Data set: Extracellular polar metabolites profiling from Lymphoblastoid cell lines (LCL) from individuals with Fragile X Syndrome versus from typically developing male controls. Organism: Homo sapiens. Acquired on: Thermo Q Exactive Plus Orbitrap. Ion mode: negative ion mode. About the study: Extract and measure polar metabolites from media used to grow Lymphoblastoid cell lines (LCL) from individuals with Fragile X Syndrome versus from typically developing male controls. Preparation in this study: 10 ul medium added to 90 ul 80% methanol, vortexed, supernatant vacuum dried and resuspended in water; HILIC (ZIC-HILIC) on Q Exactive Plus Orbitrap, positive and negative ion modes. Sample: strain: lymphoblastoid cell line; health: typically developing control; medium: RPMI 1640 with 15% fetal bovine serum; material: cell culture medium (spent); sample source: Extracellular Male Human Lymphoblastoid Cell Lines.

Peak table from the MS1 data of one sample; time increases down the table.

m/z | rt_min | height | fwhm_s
300.120 | 8.18 | 1.5e5 | 14
475.166 | 8.18 | 1.5e5 | 9
385.092 | 8.18 | 8.3e4 | 13
427.072 | 8.18 | 6.2e4 | 16
159.067 | 8.19 | 3.7e5 | 8
177.040 | 8.19 | 3.5e5 | 28
82.040 | 8.19 | 3.4e5 | 7
367.081 | 8.19 | 2.1e5 | 24
165.018 | 8.19 | 2.0e5 | 16
144.037 | 8.19 | 2.0e5 | 27
110.035 | 8.19 | 1.9e5 | 7
121.040 | 8.19 | 1.9e5 | 7
173.046 | 8.19 | 1.8e5 | 7
172.062 | 8.19 | 1.8e5 | 7
280.986 | 8.19 | 1.6e5 | 14
127.003 | 8.19 | 1.3e5 | 30
402.165 | 8.19 | 1.2e5 | 8
221.066 | 8.19 | 1.1e5 | 26
111.055 | 8.19 | 1.0e5 | 7
170.045 | 8.19 | 9.4e4 | 14
444.087 | 8.19 | 9.0e4 | 17
191.056 | 8.19 | 9.0e4 | 7
96.055 | 8.19 | 8.9e4 | 7
303.982 | 8.19 | 8.8e4 | 11
227.065 | 8.19 | 8.0e4 | 10
223.073 | 8.19 | 6.6e4 | 7
203.020 | 8.19 | 6.5e4 | 10
466.165 | 8.19 | 6.4e4 | 7
224.094 | 8.19 | 6.0e4 | 6
166.050 | 8.19 | 6.0e4 | 7
232.083 | 8.19 | 5.8e4 | 6
384.025 | 8.19 | 5.6e4 | 6
241.094 | 8.19 | 5.5e4 | 10
249.089 | 8.19 | 5.0e4 | 4
244.120 | 8.19 | 4.9e4 | 4
278.996 | 8.19 | 4.7e4 | 11
228.205 | 8.19 | 4.7e4 | 4
261.003 | 8.20 | 6.2e4 | 11
502.121 | 8.20 | 5.9e4 | 18
390.037 | 8.20 | 5.4e4 | 14
79.956 | 8.22 | 4.0e5 | 14
134.035 | 8.22 | 4.0e5 | 6
136.050 | 8.22 | 3.9e5 | 7
105.045 | 8.22 | 3.3e5 | 8
218.067 | 8.22 | 3.3e5 | 11
107.024 | 8.22 | 2.8e5 | 33
145.004 | 8.22 | 2.7e5 | 8
93.008 | 8.22 | 1.8e5 | 6
175.024 | 8.22 | 1.6e5 | 18
116.034 | 8.22 | 1.5e5 | 77
77.968 | 8.22 | 1.4e5 | 23
304.071 | 8.22 | 1.4e5 | 10
132.922 | 8.22 | 1.0e5 | 6
96.984 | 8.22 | 8.3e4 | 10
248.973 | 8.22 | 6.2e4 | 4
467.031 | 8.22 | 5.7e4 | 11
449.005 | 8.22 | 5.3e4 | 11
203.056 | 8.22 | 5.3e4 | 7
399.095 | 8.22 | 5.0e4 | 11
227.052 | 8.22 | 5.0e4 | 4
382.104 | 8.24 | 4.4e5 | 11
121.028 | 8.24 | 3.9e5 | 73
276.987 | 8.24 | 3.6e5 | 34
120.055 | 8.24 | 3.3e5 | 8
145.072 | 8.24 | 3.2e5 | 11
145.046 | 8.24 | 2.6e5 | 11
291.131 | 8.24 | 2.2e5 | 13
267.048 | 8.24 | 2.1e5 | 10
432.129 | 8.24 | 1.9e5 | 8
145.079 | 8.24 | 1.6e5 | 6
125.005 | 8.24 | 1.4e5 | 7
239.065 | 8.24 | 1.3e5 | 11
535.157 | 8.24 | 1.0e5 | 13
229.987 | 8.24 | 8.2e4 | 21
329.087 | 8.24 | 7.7e4 | 17
230.992 | 8.24 | 5.0e4 | 6
323.109 | 8.24 | 4.9e4 | 4
434.994 | 8.24 | 4.9e4 | 14
458.126 | 8.25 | 3.3e5 | 11
494.168 | 8.25 | 1.7e5 | 9
556.158 | 8.25 | 1.2e5 | 11
286.060 | 8.25 | 1.2e5 | 13
460.110 | 8.25 | 5.8e4 | 16
451.174 | 8.25 | 5.3e4 | 11
242.960 | 8.27 | 2.8e5 | 14
259.057 | 8.27 | 1.8e5 | 10
128.047 | 8.27 | 1.4e5 | 10
453.005 | 8.27 | 1.2e5 | 11
197.055 | 8.27 | 1.2e5 | 14
661.172 | 8.27 | 1.1e5 | 14
164.071 | 8.27 | 1.0e5 | 14
407.040 | 8.27 | 9.1e4 | 13
358.047 | 8.27 | 9.1e4 | 16
607.228 | 8.27 | 8.5e4 | 14
229.084 | 8.27 | 8.5e4 | 7
233.103 | 8.27 | 6.8e4 | 14
461.169 | 8.27 | 6.7e4 | 11
492.121 | 8.27 | 6.5e4 | 6
293.062 | 8.27 | 5.2e4 | 6
521.160 | 8.27 | 5.1e4 | 10
